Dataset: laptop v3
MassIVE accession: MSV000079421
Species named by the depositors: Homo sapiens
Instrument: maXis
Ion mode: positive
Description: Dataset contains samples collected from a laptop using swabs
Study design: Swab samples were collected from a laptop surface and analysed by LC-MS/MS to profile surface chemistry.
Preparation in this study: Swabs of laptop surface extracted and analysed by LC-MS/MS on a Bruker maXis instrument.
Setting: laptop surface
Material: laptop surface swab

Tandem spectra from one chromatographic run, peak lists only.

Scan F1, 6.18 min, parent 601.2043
[601.2058 100 | 599.3900 6 | 480.1659 8 | 479.1653 20 | 382.0976 17 | 381.0964 28 | 373.1927 4 | 319.2239 4 | 262.1098 4 | 261.1121 4 | 234.0809 6 | 233.0784 36 | 157.1057 3 | 105.0332 7]

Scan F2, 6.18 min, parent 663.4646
[663.4647 100 | 661.4160 3 | 653.5143 1 | 612.5834 1 | 475.8064 1 | 453.3067 1 | 365.1347 3 | 341.2156 2 | 319.2219 2 | 270.2057 1 | 201.1084 1 | 184.0692 3 | 142.0610 1 | 130.0310 1]

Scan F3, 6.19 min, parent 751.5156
[751.5170 100 | 749.4697 3 | 747.4611 1 | 738.1902 1 | 665.4534 1 | 486.2878 2 | 483.2393 2 | 457.2314 2 | 435.2626 1 | 321.2538 1 | 295.0891 1 | 225.0977 1 | 184.0740 2 | 169.1317 1]

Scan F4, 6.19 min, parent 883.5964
[883.5949 100 | 555.3145 2 | 447.2811 2 | 447.2180 2 | 410.2886 2 | 395.1871 2 | 347.2722 2 | 278.1374 2 | 275.1706 2 | 235.0984 2 | 227.1240 2 | 215.1782 2 | 193.1270 2 | 90.1007 2]

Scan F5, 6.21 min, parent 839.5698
[839.5676 100 | 836.4566 1 | 835.5522 2 | 807.9977 1 | 675.3539 1 | 597.3383 2 | 459.2957 2 | 335.1886 1 | 313.2245 1 | 279.2360 1 | 249.1506 1 | 233.0781 1 | 221.1166 1 | 133.0688 1]

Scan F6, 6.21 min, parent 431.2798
[431.2795 100 | 429.2705 8 | 415.3199 3 | 411.3443 4 | 393.3447 3 | 361.3752 3 | 311.2945 6 | 253.2604 3 | 217.1633 3 | 217.1339 3 | 213.1469 6 | 163.0784 3 | 148.1206 4 | 146.0995 3]

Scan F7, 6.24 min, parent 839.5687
[839.5672 100 | 837.5533 3 | 751.5785 2 | 665.3453 2 | 587.3734 2 | 455.6804 2 | 331.1224 2 | 326.1621 2 | 311.2708 2 | 290.1025 2 | 245.1398 3 | 177.0899 3 | 163.1140 4 | 119.0835 3]

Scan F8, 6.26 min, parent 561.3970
[561.3983 100 | 559.3549 10 | 442.2658 8 | 335.2170 8 | 329.2295 8 | 318.2068 8 | 222.0878 8 | 216.0719 8 | 196.1622 8 | 194.1426 8 | 187.1549 8 | 159.1162 7 | 151.1174 8 | 111.0559 8]

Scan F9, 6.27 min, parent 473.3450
[473.3461 100 | 471.3267 2 | 455.2763 1 | 379.9146 2 | 346.1359 1 | 306.1425 1 | 205.1614 1 | 201.1622 2 | 197.1309 1 | 174.1336 2 | 171.0822 1 | 161.1358 1 | 95.0830 3 | 70.1003 1]

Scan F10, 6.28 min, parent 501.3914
[501.3900 100 | 499.3692 33 | 443.3391 11 | 361.2360 12 | 279.1866 9 | 260.1680 10 | 228.0152 10 | 219.1287 9 | 209.1396 10 | 208.1027 10 | 175.1111 10 | 175.0716 9 | 111.0455 10 | 93.0809 12]

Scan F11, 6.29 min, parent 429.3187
[429.3181 100 | 427.3137 2 | 423.7170 2 | 417.4369 2 | 388.0037 2 | 347.3391 2 | 337.1238 2 | 243.1206 2 | 229.0777 2 | 227.0792 2 | 208.1399 2 | 171.0015 2 | 157.0940 2 | 131.0853 2]

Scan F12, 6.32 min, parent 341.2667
[341.2673 100 | 325.2798 9 | 309.1734 9 | 205.0105 10 | 203.1101 11 | 199.1058 9 | 167.0796 8 | 163.0939 9 | 163.0330 9 | 161.0636 9 | 152.0649 9 | 143.1511 8 | 105.0342 16 | 74.0110 10]

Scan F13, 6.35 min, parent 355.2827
[355.2815 100 | 338.1948 10 | 307.1629 9 | 298.8213 9 | 291.2389 9 | 288.1140 12 | 277.7765 10 | 231.7569 10 | 224.1613 11 | 213.0371 10 | 168.9949 11 | 132.9934 10 | 109.0991 10 | 105.0681 11]

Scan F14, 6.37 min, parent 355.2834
[355.2848 100 | 254.8902 6 | 251.1798 6 | 236.8032 7 | 215.1348 7 | 199.0667 7 | 179.9358 7 | 159.1138 7 | 149.0104 6 | 143.0822 7 | 141.0676 7 | 106.0652 7 | 95.0850 7 | 82.1113 7]

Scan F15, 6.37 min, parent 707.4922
[707.4921 100 | 705.1734 1 | 704.4208 1 | 450.1926 1 | 407.2837 1 | 405.2657 1 | 366.1526 1 | 365.1602 2 | 365.1299 1 | 355.2744 1 | 321.2507 1 | 278.1360 1 | 233.0774 1 | 181.0836 1]

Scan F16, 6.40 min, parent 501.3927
[501.3901 100 | 499.3724 98 | 485.3270 14 | 438.3327 15 | 271.1602 15 | 263.2013 11 | 260.2064 11 | 233.1178 12 | 204.1884 11 | 192.1804 11 | 189.0506 11 | 177.1722 11 | 174.1335 13 | 111.1195 11]

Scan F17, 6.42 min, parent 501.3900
[501.3884 100 | 499.3758 70 | 499.2922 14 | 443.3828 11 | 443.3345 11 | 305.2035 12 | 291.1502 11 | 265.1514 11 | 206.1593 10 | 197.0571 11 | 195.1079 11 | 142.0776 13 | 139.0763 12 | 108.1148 10]

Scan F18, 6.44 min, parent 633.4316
[633.4346 100 | 631.4098 24 | 515.3831 16 | 383.1811 17 | 355.2832 24 | 339.2351 16 | 335.1876 21 | 329.2076 17 | 317.1707 15 | 195.0690 17 | 191.0984 15 | 173.1420 16 | 155.8223 15 | 145.0918 15]

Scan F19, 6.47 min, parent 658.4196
[658.4186 100 | 656.4625 18 | 656.4070 20 | 655.4598 14 | 655.4290 18 | 655.3041 12 | 641.4465 24 | 637.4037 13 | 473.3606 23 | 469.3308 23 | 367.1555 13 | 319.2232 13 | 167.1054 13 | 127.1178 11]

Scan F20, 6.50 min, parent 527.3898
[511.3423 62 | 469.3379 92 | 467.3990 77 | 313.2108 90 | 309.1628 69 | 297.1870 100 | 215.1110 72 | 210.0838 64 | 185.1449 65 | 177.0505 92 | 133.1000 86 | 122.8299 71 | 119.0837 63 | 95.0923 74]

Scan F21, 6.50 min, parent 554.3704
[554.3706 100 | 552.3417 13 | 551.3723 11 | 551.3400 27 | 497.3508 6 | 489.2426 6 | 371.2288 9 | 311.2853 7 | 268.2743 6 | 267.1518 8 | 241.0786 6 | 181.0951 6 | 143.1106 6 | 121.9763 6]

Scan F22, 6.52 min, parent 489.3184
[489.3193 23 | 487.3621 100 | 469.3571 4 | 426.3080 4 | 407.0360 4 | 375.2703 3 | 335.3955 3 | 317.2136 5 | 295.2739 3 | 201.1520 4 | 175.1111 4 | 173.0934 4 | 123.1144 3 | 106.0844 4]

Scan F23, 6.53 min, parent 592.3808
[592.3793 100 | 590.4072 26 | 589.3831 16 | 554.8751 8 | 552.3445 10 | 551.3324 12 | 531.3632 7 | 365.1368 7 | 337.0947 8 | 311.2567 10 | 306.1667 8 | 205.1557 9 | 199.1451 8 | 143.0869 7]

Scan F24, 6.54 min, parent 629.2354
[629.2361 100 | 627.3940 10 | 508.2017 14 | 507.2018 22 | 410.2686 9 | 410.1275 19 | 409.1247 29 | 355.2890 8 | 287.0847 11 | 262.1072 11 | 261.1087 79 | 175.1110 10 | 173.1299 10 | 163.0738 16]

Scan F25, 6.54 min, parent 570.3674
[570.3654 100 | 568.3683 3 | 568.3383 5 | 567.4169 3 | 567.3704 5 | 567.3259 3 | 537.4202 3 | 499.3743 4 | 317.2085 3 | 311.2537 3 | 257.1616 2 | 207.1022 4 | 161.0913 3 | 121.0994 3]

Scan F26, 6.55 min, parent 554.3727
[554.3690 100 | 552.3580 10 | 551.3899 7 | 551.3467 10 | 537.3879 5 | 535.3972 8 | 533.8470 5 | 390.2042 5 | 246.1780 6 | 233.1907 7 | 213.1239 5 | 196.8729 5 | 133.1057 6 | 129.0669 5]

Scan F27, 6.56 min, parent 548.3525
[548.3535 100 | 546.3974 3 | 546.3464 11 | 545.3521 9 | 509.3807 3 | 488.2839 4 | 487.3626 4 | 482.2738 3 | 323.1934 6 | 322.2133 3 | 321.1718 3 | 261.1052 4 | 203.1795 3 | 133.0839 3]

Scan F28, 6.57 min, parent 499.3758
[499.3756 100 | 497.3629 22 | 497.3092 15 | 443.3367 11 | 253.0770 8 | 251.0805 8 | 239.1311 8 | 226.9652 8 | 214.1527 8 | 195.1273 8 | 189.1326 8 | 157.1083 8 | 123.1121 7 | 95.0887 8]

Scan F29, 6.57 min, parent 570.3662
[570.3658 100 | 567.3695 58 | 567.3594 17 | 567.3448 37 | 468.3665 13 | 453.3026 15 | 363.2537 18 | 259.1392 13 | 213.8065 13 | 206.0794 13 | 147.1204 27 | 125.0925 22 | 123.1146 13 | 100.0778 14]

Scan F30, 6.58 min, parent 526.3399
[526.3389 100 | 524.3636 2 | 524.3256 2 | 523.3839 3 | 521.5230 2 | 437.2699 2 | 392.9547 2 | 387.2474 4 | 329.2172 2 | 287.1603 2 | 213.1152 2 | 193.1602 3 | 185.0095 2 | 171.1095 3]

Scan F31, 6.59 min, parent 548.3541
[548.3515 100 | 546.3456 29 | 545.3910 7 | 545.3477 50 | 481.4490 8 | 431.2903 9 | 427.2815 7 | 307.1904 8 | 268.1147 11 | 263.1916 7 | 231.0760 7 | 184.0695 7 | 183.1022 7 | 159.1287 8]

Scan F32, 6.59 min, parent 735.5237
[735.5230 100 | 733.4719 9 | 732.4372 5 | 531.2405 4 | 385.2549 7 | 281.0995 4 | 275.1245 5 | 273.1754 4 | 266.1565 4 | 211.1486 4 | 196.1342 5 | 184.0722 6 | 138.0581 5 | 125.0592 5]

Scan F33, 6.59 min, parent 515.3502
[513.3545 100 | 498.3405 14 | 455.3146 20 | 449.4329 11 | 440.3023 14 | 439.2844 15 | 412.2931 14 | 398.2718 21 | 397.2732 46 | 375.1997 14 | 322.2369 14 | 319.2291 14 | 313.2114 16 | 279.1997 11]

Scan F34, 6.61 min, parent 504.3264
[504.3270 100 | 502.3667 4 | 502.3250 4 | 501.3894 2 | 501.3540 2 | 501.3087 3 | 389.1832 2 | 352.2964 2 | 293.2054 3 | 284.1621 2 | 274.1841 3 | 273.1815 3 | 233.1141 4 | 144.0707 2]

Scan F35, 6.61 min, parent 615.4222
[615.4258 100 | 549.3735 13 | 474.3325 10 | 365.1358 10 | 337.2454 11 | 320.1924 10 | 302.2126 12 | 301.2213 10 | 201.0942 10 | 166.0605 10 | 159.1219 18 | 151.1172 10 | 145.0965 13 | 76.0902 12]

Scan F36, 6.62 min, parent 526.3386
[526.3394 100 | 524.5740 13 | 524.3535 44 | 524.3116 29 | 523.3374 17 | 411.2814 13 | 411.2532 15 | 401.2200 14 | 358.2445 12 | 313.2182 16 | 273.1785 13 | 231.1997 17 | 191.1781 12 | 175.1161 13]

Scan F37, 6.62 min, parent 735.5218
[735.5204 100 | 733.4650 12 | 732.4738 19 | 717.4222 8 | 688.3999 8 | 586.4533 8 | 584.4277 8 | 509.2392 8 | 487.4227 11 | 405.2105 8 | 235.0952 11 | 210.7758 7 | 186.1145 7 | 105.0699 11]

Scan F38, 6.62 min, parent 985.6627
[985.6642 100 | 983.5885 13 | 983.4800 9 | 982.6002 9 | 760.2770 11 | 575.3440 11 | 533.3641 11 | 524.3054 10 | 417.2212 9 | 405.0369 9 | 319.1791 13 | 314.1473 9 | 299.2005 10 | 219.1399 9]

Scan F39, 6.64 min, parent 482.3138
[482.3139 100 | 480.3379 4 | 480.3224 3 | 479.3271 4 | 479.2963 4 | 449.3517 4 | 387.2393 3 | 257.2375 3 | 234.2815 3 | 233.2326 3 | 211.0961 3 | 119.0899 3 | 107.0850 5 | 102.0687 3]

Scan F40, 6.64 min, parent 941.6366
[941.6366 100 | 938.6266 6 | 865.4392 5 | 638.3969 5 | 615.4455 6 | 487.3166 7 | 450.3555 5 | 445.2974 7 | 393.2021 5 | 355.2683 5 | 319.2141 5 | 277.2190 5 | 258.0227 5 | 235.1315 6]

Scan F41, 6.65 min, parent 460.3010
[460.2997 100 | 457.2850 2 | 441.3281 2 | 420.2968 2 | 339.1606 3 | 285.2418 3 | 284.9407 2 | 211.0736 2 | 203.1470 2 | 172.1215 2 | 163.1498 3 | 155.1083 2 | 119.0902 2 | 91.0527 2]

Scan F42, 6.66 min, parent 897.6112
[897.6107 100 | 894.6159 3 | 894.5730 4 | 796.0153 4 | 428.2243 5 | 427.2179 7 | 425.2904 3 | 355.2779 4 | 323.1422 3 | 275.1939 3 | 179.0751 3 | 158.1494 3 | 131.0943 3 | 70.8967 3]

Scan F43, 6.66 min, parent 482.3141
[482.3152 100 | 480.4375 11 | 480.3400 25 | 479.3390 25 | 479.2875 11 | 312.2614 12 | 285.2466 15 | 229.2178 13 | 227.2261 10 | 217.1971 10 | 191.1013 10 | 188.1086 11 | 180.1784 11 | 149.1341 10]

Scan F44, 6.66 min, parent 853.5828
[853.5868 100 | 851.5131 4 | 741.5444 2 | 663.4301 2 | 517.3085 2 | 413.2305 2 | 333.2249 2 | 275.0521 2 | 267.1519 2 | 210.0464 2 | 183.1006 2 | 181.0942 3 | 139.1163 2 | 109.1052 2]

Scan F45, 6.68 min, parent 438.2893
[438.2900 100 | 436.3121 5 | 436.2684 3 | 435.3051 3 | 353.2408 3 | 327.1945 3 | 279.2268 5 | 219.1463 3 | 213.0865 2 | 204.1745 2 | 193.1273 3 | 181.1167 3 | 132.0823 3 | 111.0435 3]

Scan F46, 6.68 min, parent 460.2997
[460.3004 100 | 458.3598 12 | 458.2985 16 | 457.3235 12 | 457.2940 13 | 285.2404 10 | 273.2613 10 | 213.1142 12 | 205.1588 9 | 157.1011 15 | 153.0869 14 | 153.0623 10 | 147.1135 9 | 109.1039 11]

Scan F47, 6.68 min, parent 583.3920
[583.3946 100 | 581.8793 5 | 581.4077 11 | 581.3709 7 | 581.3548 6 | 581.3311 10 | 580.3960 6 | 578.8661 5 | 361.2250 6 | 338.0962 6 | 326.2025 6 | 317.1639 6 | 275.1975 5 | 223.2661 6]

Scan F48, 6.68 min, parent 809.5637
[809.5585 100 | 807.5323 2 | 807.3856 2 | 806.5365 2 | 806.4655 1 | 644.2360 1 | 498.3591 1 | 443.1420 1 | 372.2567 1 | 354.1323 1 | 184.0727 4 | 137.0974 1 | 133.0967 1 | 91.0547 1]

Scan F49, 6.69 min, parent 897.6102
[897.6117 100 | 895.5370 22 | 895.4963 25 | 894.6083 34 | 893.6140 20 | 787.5615 19 | 615.4130 18 | 557.5651 19 | 515.2101 18 | 504.7139 18 | 469.2830 17 | 403.2070 17 | 323.1747 21 | 185.1288 26]

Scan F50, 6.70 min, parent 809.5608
[809.5592 100 | 807.5316 1 | 573.3340 1 | 557.2971 1 | 534.8909 1 | 490.2841 1 | 467.3309 1 | 450.2093 1 | 345.1822 1 | 323.1853 1 | 265.1198 1 | 235.1597 1 | 184.0726 2 | 151.0808 1]

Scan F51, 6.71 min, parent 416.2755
[416.2758 100 | 371.2711 9 | 369.2241 8 | 365.3155 8 | 356.2907 8 | 347.2623 8 | 253.2830 7 | 209.0390 8 | 196.0843 8 | 185.0773 8 | 177.1405 7 | 176.1442 8 | 149.0735 10 | 115.0754 7]

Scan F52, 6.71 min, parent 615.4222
[615.4240 100 | 613.4144 20 | 613.3641 15 | 590.7722 11 | 425.3029 14 | 410.1723 9 | 393.2928 10 | 324.1870 9 | 276.1846 9 | 237.1674 10 | 232.0748 9 | 175.1455 13 | 148.0773 9 | 110.0607 11]

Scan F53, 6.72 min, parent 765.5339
[765.5330 100 | 763.5264 1 | 763.4020 1 | 762.5591 1 | 762.5168 1 | 755.4061 1 | 609.4284 1 | 451.8477 1 | 349.2059 1 | 295.1559 1 | 273.1805 1 | 241.0385 1 | 150.1339 1 | 123.0394 1]

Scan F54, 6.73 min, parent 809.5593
[809.5588 100 | 807.5774 4 | 807.5302 6 | 806.5042 6 | 745.4267 5 | 563.3658 5 | 493.3208 6 | 467.3246 5 | 466.3351 5 | 465.3435 5 | 411.3127 8 | 205.1016 5 | 184.0734 15 | 155.1068 5]

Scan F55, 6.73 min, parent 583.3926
[583.3914 100 | 581.4097 14 | 581.3607 13 | 580.3927 5 | 579.3850 6 | 536.3404 5 | 452.1690 5 | 386.2706 5 | 283.1578 5 | 278.0879 5 | 223.1025 5 | 216.0661 6 | 194.2064 5 | 158.9607 5]

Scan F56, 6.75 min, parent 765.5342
[765.5334 100 | 763.0333 2 | 762.5131 2 | 742.7960 2 | 706.5427 2 | 626.4274 2 | 624.5128 2 | 379.2331 2 | 363.3115 2 | 309.1210 2 | 307.1454 2 | 287.1639 3 | 287.1100 2 | 219.0696 3]

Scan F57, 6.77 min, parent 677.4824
[677.4828 100 | 675.5836 1 | 675.4617 1 | 675.4266 1 | 675.3915 1 | 675.0255 1 | 674.4415 1 | 673.4058 1 | 463.3333 1 | 365.1411 1 | 337.1079 1 | 251.1864 1 | 135.0804 1 | 54.9986 1]

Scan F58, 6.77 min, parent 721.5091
[721.5087 100 | 719.5375 2 | 719.4627 3 | 718.4222 2 | 409.2894 2 | 399.2481 2 | 378.2624 2 | 349.1248 1 | 290.0358 2 | 277.1309 1 | 209.1428 1 | 203.0992 2 | 197.0994 1 | 186.1857 1]

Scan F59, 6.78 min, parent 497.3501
[497.3506 100 | 495.3305 88 | 459.3537 27 | 457.3354 62 | 351.7379 30 | 327.3026 30 | 264.1414 27 | 261.2183 26 | 255.0968 27 | 239.1378 28 | 211.2040 27 | 197.0799 75 | 165.0893 48 | 159.1240 29]

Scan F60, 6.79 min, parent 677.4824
[677.4824 100 | 675.4368 3 | 674.4138 1 | 598.4037 1 | 538.3737 1 | 507.3042 2 | 377.1803 1 | 353.2582 1 | 351.2813 1 | 350.2757 1 | 349.2669 2 | 345.2376 2 | 173.1408 1 | 137.0967 1]
